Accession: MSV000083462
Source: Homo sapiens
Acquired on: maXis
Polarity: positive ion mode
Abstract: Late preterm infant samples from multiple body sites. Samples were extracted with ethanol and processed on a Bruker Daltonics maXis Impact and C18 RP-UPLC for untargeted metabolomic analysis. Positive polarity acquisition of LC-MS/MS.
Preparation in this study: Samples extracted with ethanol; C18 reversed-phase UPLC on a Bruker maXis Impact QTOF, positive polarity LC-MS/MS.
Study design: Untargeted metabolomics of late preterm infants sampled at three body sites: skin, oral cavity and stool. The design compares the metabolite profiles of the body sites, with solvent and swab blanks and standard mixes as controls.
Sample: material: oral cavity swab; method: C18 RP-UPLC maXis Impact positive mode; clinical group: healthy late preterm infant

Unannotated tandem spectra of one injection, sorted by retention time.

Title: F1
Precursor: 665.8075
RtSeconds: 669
* 447.2958; 1000
* 505.3356; 993
* 389.2518; 828
* 563.3797; 807
* 438.2914; 785
* 621.4199; 773
* 409.2709; 695
* 380.2492; 690
* 467.3118; 676
* 496.3339; 610
* 175.1346; 586
* 525.3566; 560
* 117.0912; 535
* 467.8149; 438
* 622.4225; 402
* 438.7935; 346
* 233.1749; 343
* 313.1980; 337
* 186.1245; 327
* 409.7719; 324
* 157.1059; 291
* 351.2295; 287
END

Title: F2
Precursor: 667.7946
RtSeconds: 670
* 667.7937; 1000
* 447.2947; 72
* 621.4219; 61
* 389.2527; 57
* 563.3790; 57
* 438.2883; 57
* 409.2702; 52
* 117.0908; 52
* 467.3114; 49
* 380.2489; 49
* 505.3351; 44
* 351.2273; 35
* 496.3322; 33
* 175.1330; 32
* 467.8166; 31
* 186.1256; 27
* 525.3500; 27
* 409.7706; 26
* 371.2403; 25
* 380.7504; 24
* 438.7943; 22
* 157.1057; 22
END

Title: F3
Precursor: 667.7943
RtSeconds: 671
* 667.7932; 1000
* 447.2949; 83
* 621.4229; 62
* 505.3368; 60
* 409.2701; 59
* 438.2933; 59
* 389.2519; 52
* 467.3099; 49
* 563.3772; 49
* 117.0914; 46
* 313.2010; 36
* 525.3568; 35
* 496.3300; 35
* 186.1269; 33
* 175.1338; 33
* 380.2496; 30
* 622.4242; 27
* 233.1761; 26
* 157.1032; 26
* 467.8169; 25
* 438.7919; 24
* 331.2130; 23
END

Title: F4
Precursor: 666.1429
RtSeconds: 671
* 447.2953; 1000
* 409.2695; 830
* 621.4207; 757
* 389.2536; 691
* 563.3792; 658
* 505.3371; 655
* 438.2914; 624
* 117.0923; 623
* 467.3101; 600
* 496.3330; 525
* 525.3540; 432
* 175.1337; 421
* 380.2485; 392
* 467.8150; 392
* 438.7911; 377
* 380.7533; 364
* 448.2977; 329
* 186.1253; 320
* 622.4277; 315
* 313.2000; 310
* 233.1766; 290
* 564.3836; 288
END

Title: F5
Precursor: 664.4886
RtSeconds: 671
* 447.2944; 1000
* 438.2920; 766
* 117.0919; 744
* 505.3360; 688
* 409.2676; 652
* 389.2536; 613
* 563.3764; 604
* 621.4202; 575
* 467.3121; 574
* 380.2487; 542
* 175.1344; 481
* 438.7919; 427
* 496.3318; 398
* 525.3546; 387
* 467.8130; 364
* 186.1243; 325
* 351.2270; 318
* 331.2136; 312
* 371.2430; 306
* 496.8355; 295
* 622.4253; 285
* 157.1229; 280
END

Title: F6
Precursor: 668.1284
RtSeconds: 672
* 668.1286; 1000
* 447.2932; 124
* 438.2906; 108
* 621.4217; 106
* 389.2523; 106
* 505.3390; 102
* 409.2678; 92
* 467.3129; 91
* 563.3779; 87
* 380.2465; 79
* 496.3310; 74
* 117.0911; 71
* 175.1338; 58
* 313.2024; 48
* 409.7707; 44
* 233.1769; 41
* 448.3003; 39
* 371.2451; 36
* 380.7502; 34
* 467.8151; 34
* 496.8316; 34
* 564.3810; 33
END

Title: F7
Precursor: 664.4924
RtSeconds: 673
* 447.2930; 1000
* 409.2713; 775
* 505.3391; 768
* 117.0925; 699
* 467.3104; 673
* 389.2537; 633
* 563.3781; 616
* 621.4223; 598
* 380.2487; 557
* 438.2894; 506
* 175.1334; 473
* 496.3317; 464
* 525.3558; 395
* 467.8155; 370
* 438.7899; 347
* 496.8340; 311
* 351.2271; 302
* 409.7708; 295
* 331.2112; 270
* 157.1064; 251
* 186.1235; 248
* 233.1749; 240
END

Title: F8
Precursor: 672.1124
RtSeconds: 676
* 668.4615; 1000
* 668.7984; 695
* 669.1368; 391
* 668.1262; 257
* 365.1458; 174
* 203.0934; 167
* 249.0635; 163
* 307.1030; 140
* 563.3812; 128
* 655.3602; 117
* 209.0315; 112
* 621.4236; 112
* 174.0741; 109
* 247.0481; 103
* 597.3127; 102
* 481.2334; 96
* 669.4601; 90
* 539.2687; 84
* 232.1146; 83
* 423.1933; 80
* 505.3369; 80
* 447.2864; 80
END

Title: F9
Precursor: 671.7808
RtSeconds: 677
* 668.1277; 1000
* 668.4627; 801
* 668.7962; 429
* 667.7923; 188
* 669.1287; 166
* 249.0645; 81
* 447.2950; 77
* 307.1078; 65
* 174.0733; 55
* 232.1160; 55
* 203.0924; 53
* 117.0924; 51
* 209.0328; 51
* 481.2333; 45
* 669.4722; 45
* 247.0493; 43
* 621.4208; 42
* 423.1891; 41
* 365.1424; 39
* 262.1339; 37
* 563.3745; 37
* 539.2737; 35
END

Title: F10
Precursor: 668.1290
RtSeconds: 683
* 668.1292; 1000
* 447.2994; 129
* 438.2855; 109
* 563.3767; 95
* 496.3351; 92
* 389.2539; 92
* 621.4155; 91
* 409.2668; 82
* 157.1066; 73
* 117.0917; 69
* 467.3048; 68
* 467.8094; 66
* 186.1263; 66
* 438.7932; 57
* 505.3410; 56
* 371.2411; 51
* 380.2510; 50
* 622.4238; 49
* 175.1351; 41
* 554.3782; 41
* 506.3369; 41
* 115.0753; 39
END

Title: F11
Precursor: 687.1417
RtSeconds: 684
* 687.1403; 1000
* 389.2528; 109
* 447.2965; 88
* 679.4645; 72
* 467.3090; 69
* 563.3784; 58
* 621.4175; 54
* 525.3477; 54
* 505.3297; 53
* 409.2686; 50
* 380.2532; 47
* 496.3361; 46
* 117.0911; 45
* 680.4614; 44
* 438.7924; 43
* 438.2904; 41
* 409.7708; 40
* 429.2829; 40
* 175.1318; 39
* 313.1986; 36
* 331.2114; 34
* 157.1226; 33
END

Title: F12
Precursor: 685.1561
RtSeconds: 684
* 563.3780; 1000
* 438.2879; 961
* 389.2518; 883
* 505.3383; 822
* 621.4218; 783
* 447.2937; 749
* 679.4625; 727
* 186.1247; 666
* 409.2723; 629
* 525.3528; 611
* 175.1332; 583
* 380.2455; 498
* 496.3351; 488
* 313.2007; 484
* 467.3026; 456
* 117.0925; 441
* 371.2362; 435
* 554.3707; 423
* 157.1067; 387
* 115.0742; 346
* 215.1468; 344
* 467.8074; 336
END
